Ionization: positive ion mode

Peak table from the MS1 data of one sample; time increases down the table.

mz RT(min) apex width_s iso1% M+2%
880.525 14.16 5.6e1 10 - -
450.273 14.17 2.3e2 61 36 -
709.487 14.17 9.3e1 26 - -
169.027 14.17 8.5e1 55 - -
495.324 14.17 6.5e1 4 - -
1053.385 14.17 6.4e1 31 - -
707.478 14.17 6.1e1 6 - -
673.437 14.17 5.9e1 5 - -
651.412 14.17 5.5e1 5 - -
573.400 14.17 8.3e1 12 - -
509.189 14.17 6.8e1 7 - -
631.405 14.18 1.4e2 52 - -
581.409 14.18 1.3e2 11 53 -
879.530 14.18 1.2e2 47 60 -
383.260 14.18 1.1e2 14 - -
649.414 14.18 1.0e2 12 - -
317.211 14.18 9.6e1 9 - -
435.290 14.18 6.8e1 6 - -
494.329 14.19 1.7e2 16 - -
472.256 14.19 1.5e2 23 - -
797.531 14.19 7.6e1 9 - -
598.417 14.19 7.2e1 6 - -
533.355 14.19 5.5e1 4 - -
672.431 14.20 9.8e1 13 - -
477.224 14.20 6.1e1 17 - -
761.486 14.20 5.3e1 3 - -
647.404 14.20 4.6e1 11 - -
480.312 14.21 1.4e2 48 - -
339.283 14.21 1.2e2 53 - -
991.571 14.21 8.3e1 12 - -
264.242 14.21 6.4e1 23 - -
824.554 14.21 6.2e1 9 68 -
549.337 14.21 6.1e1 17 - -
817.477 14.22 1.3e2 24 - -
244.953 14.22 9.9e1 22 - -
632.411 14.22 9.7e1 19 - -
501.361 14.22 8.0e1 11 33 -
671.282 14.22 6.3e1 5 - -
992.543 14.22 5.7e1 4 - -
810.549 14.22 5.7e1 5 - -
